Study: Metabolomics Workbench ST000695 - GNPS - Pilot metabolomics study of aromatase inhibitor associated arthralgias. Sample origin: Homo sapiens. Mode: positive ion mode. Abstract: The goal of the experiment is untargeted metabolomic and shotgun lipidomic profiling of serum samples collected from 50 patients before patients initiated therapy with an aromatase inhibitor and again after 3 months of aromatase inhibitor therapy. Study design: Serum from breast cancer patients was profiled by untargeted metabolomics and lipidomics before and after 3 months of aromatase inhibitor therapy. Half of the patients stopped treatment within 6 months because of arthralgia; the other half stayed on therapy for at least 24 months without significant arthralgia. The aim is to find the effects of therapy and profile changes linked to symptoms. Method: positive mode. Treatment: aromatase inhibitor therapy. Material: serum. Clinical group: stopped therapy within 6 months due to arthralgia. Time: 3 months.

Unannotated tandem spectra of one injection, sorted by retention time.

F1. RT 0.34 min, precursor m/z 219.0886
98.9701 999
158.9872 240
159.0232 161
54.9852 39
176.9963 36
203.1288 34
177.9694 27
71.9487 26
116.9793 23
56.9641 20

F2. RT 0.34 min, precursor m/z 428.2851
411.2374 999
419.7517 667
117.0502 590
103.0350 503
89.0564 263
219.1078 258
337.1623 255
297.1326 218
133.0788 207
175.0884 196
59.0485 168
87.0408 159
301.6930 154
103.0710 152
235.1080 136
161.0723 112
101.0979 102
221.1310 94
147.0884 92
191.1126 87
131.0629 87
393.2014 75

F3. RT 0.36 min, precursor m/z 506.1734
335.1403 999
353.1506 300
506.1738 218
307.1429 174
497.3071 30
275.1176 30
306.1479 21
201.0981 21

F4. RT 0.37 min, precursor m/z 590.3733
590.3812 999
573.3444 178
541.8212 71
550.3266 50
133.0841 45
117.0517 41
573.3863 40
572.2261 36
508.2263 34
191.1320 31
573.4083 28
512.2015 27
103.0373 25
584.3676 22
530.1649 21
177.1146 16
588.2274 15
581.8201 15
89.0601 14
351.2151 11
147.0982 11
279.1719 10

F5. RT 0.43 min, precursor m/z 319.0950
138.9397 999
136.9408 573
319.0957 485
220.9443 412
218.9442 248
236.9153 216
274.9183 40
94.9315 39
220.8992 29
176.8732 26

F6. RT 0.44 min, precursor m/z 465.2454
465.2448 999
300.9462 225
136.9398 120
218.9425 74
284.9708 59
202.9679 49
382.9464 41
367.0307 28
366.9758 12
120.9662 12
383.0005 11
234.9172 7
269.0009 5

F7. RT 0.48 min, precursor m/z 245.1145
185.1279 999
85.0422 591
185.1382 360
100.1139 218
227.1862 141
125.0991 139
155.0881 116
55.0686 92
143.1194 75
95.0878 61
227.0927 47
203.1180 44
175.1547 41
141.0745 37

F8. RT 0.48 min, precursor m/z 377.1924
377.1937 999
294.9319 149
256.9696 81
295.0168 64
136.9386 49
234.1578 41
317.1114 28
278.9568 24
332.9338 24
317.1979 24
138.9404 22
279.1346 18
192.9139 15
294.9586 14
274.9714 13
94.9324 13
136.9746 12
317.0924 9
136.9839 9
279.0921 9
234.9553 8
133.0853 6

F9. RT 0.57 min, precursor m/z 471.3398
471.3347 999
351.1811 263
161.1196 178
89.0582 166
267.1971 153
462.8452 101
454.3015 100
145.1144 85
133.0885 54

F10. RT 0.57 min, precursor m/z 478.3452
478.3441 999
469.8286 385
89.0617 207
203.1552 119
145.1203 50
131.1096 48
103.0775 21
101.0983 21

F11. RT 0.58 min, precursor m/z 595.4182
595.4177 999
535.1588 503
578.1360 182
453.1558 133
586.9039 108
437.2092 87
409.1670 72
578.1546 71
133.0832 60
578.4114 57
586.9174 56
491.1129 53
181.1681 48
401.0927 48
377.1670 46
293.7073 41
59.0524 37
203.1673 34
337.1261 33
89.0597 32
147.0986 32
115.1172 32

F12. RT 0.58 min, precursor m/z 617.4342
617.4359 999
453.1598 83
608.9210 78
437.1994 66
203.1422 56
600.4406 49
177.1120 42
471.1668 37
133.0843 32
147.1058 31
89.0618 26
59.0510 24
425.1284 24
403.2466 23
393.2848 23
388.1879 23
191.1235 22
531.1278 20
297.1210 20
453.1816 18
159.1310 18
416.2461 17

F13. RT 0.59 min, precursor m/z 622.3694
622.3741 999
219.1733 843
387.1822 278
404.2093 120
415.2153 97
432.2368 65
267.1258 54
415.2029 46
281.0998 33
105.0713 32
388.1824 31
119.0885 26
428.1411 24
387.1584 23
208.1685 23
203.1417 22
129.0509 18

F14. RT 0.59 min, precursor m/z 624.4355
624.4410 999
415.2145 144
415.2292 67
203.1693 66
615.9363 65
119.0836 57
210.1575 51
238.1864 47
219.1736 45
220.1687 42
438.2107 41
432.2212 41
453.1733 37
191.1261 36
105.0680 34
133.0820 33
205.1415 31
177.1148 29
238.0873 27
237.0882 27
135.0790 25
59.0504 24

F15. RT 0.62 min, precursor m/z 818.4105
415.2116 999
432.2378 442
387.1797 212
818.4095 161
404.2062 108
119.0855 107
281.1382 53
135.0807 26

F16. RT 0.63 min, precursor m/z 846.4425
415.2095 999
432.2362 394
846.4387 135
119.0856 129
281.1384 113
135.0806 51
397.2005 29
295.1180 28

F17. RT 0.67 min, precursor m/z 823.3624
437.1920 999
823.3650 227
409.1595 126
453.1646 51
435.7953 23

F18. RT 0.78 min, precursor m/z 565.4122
565.4090 999
371.0493 515
531.1512 322
556.8976 231
195.0341 156
548.1861 80
471.1251 64
371.2995 48
329.0171 44
151.1206 42
196.0338 38
89.0610 37
159.1432 36
177.1152 35
548.2236 35
191.1244 33
203.1658 32
59.0525 31
469.1140 30
103.0780 29
367.2769 26
451.3288 22

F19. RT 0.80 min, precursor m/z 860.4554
429.2259 999
446.2531 516
415.2097 339
860.4583 184
432.2373 129
119.0845 99
474.2711 81
473.2649 53
445.2504 50
281.1366 39
133.1013 31
295.1523 30
309.1331 21

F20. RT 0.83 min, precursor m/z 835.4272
421.2189 999
835.4199 369
437.1931 159
287.1473 40
420.2199 28
421.1634 22
439.2274 22

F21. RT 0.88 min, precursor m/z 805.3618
437.1935 999
805.3610 237
391.1588 112
391.1960 43
745.1879 27

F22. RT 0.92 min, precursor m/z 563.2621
563.2650 999
195.0351 605
59.0621 203
503.2973 51
116.9687 50
134.9732 19
503.1374 17
133.0839 15
317.1836 13

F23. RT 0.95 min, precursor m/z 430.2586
133.0642 999
251.1280 815
430.2618 566
413.1972 219
385.2062 146
279.1208 127
263.1251 64
171.1163 36
395.1836 33
119.0869 33

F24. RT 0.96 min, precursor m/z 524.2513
451.1638 999
395.1009 200
331.1306 103
524.2520 86
433.1531 86
387.1922 76
507.2317 71
377.0905 66

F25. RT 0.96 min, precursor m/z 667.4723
667.4747 999
473.2646 580
230.2523 239
658.9545 228
253.0886 224
650.3050 139
195.0370 134
147.1081 100
323.2503 74
650.3262 70
607.2422 67
177.1122 55
89.0613 52
147.0948 50
133.0815 47
59.0517 47
263.1890 44
103.0779 42
191.1267 38

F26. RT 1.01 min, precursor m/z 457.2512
457.2504 999
59.0634 248
337.2010 105
161.1327 104
440.2609 66
133.0991 43
423.2352 43
440.2972 38
198.9909 34
355.2164 29
180.9793 25
119.0845 23
230.2511 23
135.0811 21
292.9997 18
397.2372 16
157.1391 15
256.9633 14
107.0829 13
311.1075 13
276.9495 12
423.2573 10

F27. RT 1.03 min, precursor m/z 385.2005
133.0652 999
251.1237 230
235.1311 142
265.1491 131
368.2652 108
105.0679 49
367.2002 46
135.0824 37
284.1198 27
265.1408 26
233.1200 25

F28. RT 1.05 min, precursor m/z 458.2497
458.2545 999
413.1903 158
441.2270 157
387.3249 153
59.0627 131
441.3572 124
441.1852 118
338.2060 114
423.3450 109
441.2877 108
119.0876 104
161.1310 87
377.3438 76
162.1339 73
180.9881 63
356.2180 53
182.1879 52
398.2172 37
395.3637 37
279.1220 36
135.0824 33
405.3389 31

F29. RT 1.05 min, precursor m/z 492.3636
475.2946 999
363.1728 678
419.2329 663
492.3642 547
307.1070 383
483.8562 305
184.0714 238
251.0458 232
59.0642 145
474.3043 122
432.2426 116
475.2356 93
159.1365 71
483.8316 53
371.2164 46
133.0870 46

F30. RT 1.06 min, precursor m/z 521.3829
504.2307 999
521.3824 383
512.8705 170
448.1639 130
217.1033 92
459.1688 55
447.1696 55
59.0519 45
503.2367 41
303.1786 39
147.1045 31
354.1822 23

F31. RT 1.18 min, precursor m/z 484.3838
484.3845 999
467.3660 424
449.3599 266
327.2087 177
403.3526 177
431.3559 176
421.3686 152
273.2406 92
133.0881 82
88.0783 51
177.1065 49
305.2473 46
467.3381 46
413.3583 43
389.3459 42
291.2194 36
263.2420 34
467.3198 34
159.1203 27
89.0564 25
424.1740 22
184.0644 22

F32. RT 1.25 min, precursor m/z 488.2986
471.3337 999
249.1130 880
133.0640 737
231.1022 604
415.2134 561
309.1738 415
291.1632 362
277.1050 248
135.0801 216
417.3561 208
359.2095 206
119.0850 203
133.0842 183
159.1203 171
471.2675 132
187.1116 128
411.1859 110
319.1616 109
337.1704 100
277.2163 90
275.1565 90
157.1026 85

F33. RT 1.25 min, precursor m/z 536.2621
519.2290 999
393.0838 848
449.1457 839
281.0430 443
105.0692 414
501.3921 379
519.2573 313
337.0189 214
133.0629 208
519.4007 193
503.1100 190
279.1169 159
149.0346 129
399.1773 127
337.0375 117
415.0268 86
405.3032 85
129.0541 48
299.0614 37

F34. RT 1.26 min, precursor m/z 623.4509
623.4440 999
614.9496 136
159.1399 61
173.1534 37
588.3911 34
89.0619 30
161.1214 26
606.3889 26
145.1173 25
59.0527 21
103.0790 21
606.2944 17
361.0867 13
217.1733 10
208.1510 10
115.1180 7

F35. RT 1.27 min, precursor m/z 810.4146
397.2002 999
616.1731 732
414.2283 46
263.1274 44
810.4096 26
207.1031 23

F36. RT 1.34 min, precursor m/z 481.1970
481.1993 999
464.2480 131
59.0656 26

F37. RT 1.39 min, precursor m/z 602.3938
544.3383 999
184.0718 138
526.3231 78
104.1071 33
602.3853 29
585.3996 27
479.1904 21

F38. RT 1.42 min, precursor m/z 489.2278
489.2306 999
59.0629 332
472.2785 227
250.1130 153
416.2123 100
249.1110 93
133.0661 75
119.0860 65
195.0378 57
135.0774 28
134.0683 23
233.1136 21
310.1627 18
111.0458 15
232.1084 11
83.0519 11
178.1286 9

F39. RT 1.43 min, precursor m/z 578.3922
520.3388 999
451.1653 114
578.3922 106
184.0725 104
561.2720 85
502.3292 60
395.1004 35

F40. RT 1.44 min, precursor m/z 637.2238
637.2194 999
195.0355 527
59.0632 178
577.2537 77
116.9676 56
540.3306 41
517.2380 40
533.1765 33
184.0732 26
559.3671 25
502.3366 24
520.3271 16
495.2212 16
391.3528 14
104.1090 11

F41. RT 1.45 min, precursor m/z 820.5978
820.5953 999
542.3224 115
635.3837 115
133.0857 20
803.3094 19
483.2456 16
177.1111 14
803.5756 10
817.9451 10
518.3201 8
89.0616 8
221.1371 6
265.1654 6

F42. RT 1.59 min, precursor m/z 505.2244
505.2224 999
59.0624 399
311.1662 321
488.2313 223
364.2918 154
408.3733 122
195.0325 113

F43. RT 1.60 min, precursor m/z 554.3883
496.3378 999
184.0726 195
554.3909 103
478.3259 57

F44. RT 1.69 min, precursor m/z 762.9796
762.9742 999
515.3080 109
104.1060 35
478.3243 34
496.3266 12
760.5009 10
534.2837 8
485.7680 8
485.7992 8
184.0724 8
534.2561 5

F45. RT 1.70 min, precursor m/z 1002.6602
1002.6574 999
991.6540 156
991.6846 151
518.3208 108
496.3398 93
754.9868 62
459.2617 45
534.2867 45
478.3484 40
496.3613 39
999.4193 39
674.2058 16
184.0742 15
991.7096 15
510.3509 14
497.3343 14
748.2778 13
518.2837 11
558.2582 7
104.1038 6

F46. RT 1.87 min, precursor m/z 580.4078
522.3560 999
539.1393 150
497.0926 137
580.4094 123
184.0738 110
504.3456 61
104.1079 27

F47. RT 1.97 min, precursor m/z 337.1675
337.1673 999
170.9945 233
151.0970 196
319.1987 188
335.1483 119
225.0428 116
185.0074 112
152.1019 101
156.9794 94
320.2835 76
122.9735 70
239.0579 66
279.0915 54
179.0380 51
89.0605 50
124.9911 48
211.0252 44
151.0056 43
112.9897 43
177.0220 36
199.0253 35
128.9831 33

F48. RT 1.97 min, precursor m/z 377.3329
256.9668 999
319.1979 861
59.0625 529
274.9743 462
360.2308 343
337.2116 166
98.9776 112
342.2463 112
324.2005 109
116.9685 98
324.2202 81
182.1901 81
195.1221 63
337.1921 55
119.0858 49
214.9507 44
256.9879 24

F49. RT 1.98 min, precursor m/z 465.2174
235.1477 999
331.1455 643
220.1245 406
237.1624 300
465.2171 166
197.0715 144
225.0675 135
299.1160 117
281.1057 117
223.1479 115
119.0856 115
259.0106 93
131.0880 72
313.1423 65
147.0353 51
234.1452 49
409.1114 47
205.1005 39
195.0411 37
165.0509 36
167.0617 35
213.0482 34

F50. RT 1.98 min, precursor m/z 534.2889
517.2579 999
119.0860 295
534.2883 278
475.2697 189
263.1264 83
383.1884 80
397.2048 58
249.1125 34
105.0700 32
133.0643 28
474.2533 26
475.2155 22
397.1674 22

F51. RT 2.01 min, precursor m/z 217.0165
217.0196 999
155.0701 177
173.0795 89
111.0431 83
98.9764 54
114.9139 49
175.9872 45
83.0486 40
115.9716 31
113.0658 24
133.9704 20
130.9132 20
55.0552 13
53.0419 8

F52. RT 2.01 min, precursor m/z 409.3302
177.0899 999
293.2128 823
195.0347 587
163.0792 575
279.0206 552
165.0931 540
181.0842 485
179.1068 482
57.0732 454
215.1476 440
233.1593 367
205.1216 344
335.2607 330
149.0591 293
187.1102 246
373.3017 232
163.0726 230
151.0775 221
71.0872 203
107.0850 186
307.2324 105
208.0314 87

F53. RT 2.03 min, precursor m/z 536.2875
435.1700 999
229.0024 289
491.2322 203
536.2908 146
183.0427 83
379.1075 77
165.0304 55
417.1581 27
147.0193 23

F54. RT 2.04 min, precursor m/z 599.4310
319.1940 999
599.4388 707
470.2281 142
219.1748 100
337.2147 88
526.2946 85
364.1851 61
346.1823 59
59.0628 47
539.2268 44
372.2241 44
435.1773 40
582.2512 37
564.4718 36
179.1079 36
185.0752 31
582.4222 28
318.9930 27
308.1174 27
529.3246 26
511.3644 26
337.1989 26

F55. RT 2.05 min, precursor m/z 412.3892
59.0634 999
412.3862 691
218.0231 565
217.0184 543
395.2662 479
232.9892 411
87.0456 406
395.2978 253
367.2534 217
250.9926 180
175.1388 150
293.0041 146
59.0803 131
100.1136 128
395.2379 113
395.2754 113
311.0049 100
292.9853 97
293.0215 97
117.0945 92
232.9736 86
207.8977 82

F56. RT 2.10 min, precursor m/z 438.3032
239.1488 999
421.3538 376
133.0860 226
89.0613 112
177.1117 78
266.2865 76
420.2848 44
284.2918 44
319.1911 38
195.1209 32
151.0975 22

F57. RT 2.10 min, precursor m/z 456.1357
456.1351 999
399.0775 789
415.1067 345
433.1197 270
443.1130 214
299.0257 116
417.0864 63
369.0696 57
359.0446 28
349.2258 24
340.7102 21
224.9501 21

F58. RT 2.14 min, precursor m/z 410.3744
149.0231 999
410.3743 815
393.2286 360
59.0630 317
167.0373 137
261.1434 107
393.3263 104
279.1552 78
113.1336 75
393.2600 65
71.0874 54
121.0272 54
393.2987 52
115.0729 51
375.2519 47
149.0623 41
57.0728 35
149.1278 32
101.0608 31
97.0616 29
350.0870 28
393.3479 26

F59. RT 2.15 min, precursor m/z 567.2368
567.2369 999
59.0628 139
466.1848 104
550.4579 50
532.4425 45
565.4507 35
522.2405 33
213.0580 27
195.0383 24
259.0151 24
373.0529 23
497.0906 18
465.1799 18
526.2405 13
531.4269 11
486.3937 11
419.1795 10
463.1549 7

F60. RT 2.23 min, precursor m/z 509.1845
509.1803 999
453.1209 316
492.2302 250
436.1606 155
397.0593 148
321.0355 135
380.0936 126
379.1018 117
104.1088 102
184.0796 101
223.0515 77
324.0430 69
323.0338 49
322.0605 39
147.0213 33
380.1035 32
105.1106 28
380.0771 21
337.1899 20
147.1146 20
229.0019 17
57.0757 17

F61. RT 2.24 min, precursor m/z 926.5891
438.3781 999
421.3509 260
239.1482 188
394.3525 177
395.3577 163
377.3242 137
195.1218 74
531.2704 70
378.3293 70
548.2880 65
396.3466 43
379.3250 36
532.2749 36
196.1251 29
926.5956 25

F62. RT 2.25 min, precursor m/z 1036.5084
531.2722 999
548.2978 390
1036.5013 254
397.1999 67
119.0865 38
411.1823 29
263.1291 20

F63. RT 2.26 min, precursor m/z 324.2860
324.2876 999
279.0970 789
191.1798 399
289.2038 393
115.0777 241
307.2602 202
289.2520 196
59.0510 133
135.1187 101
306.2035 51
95.0858 28
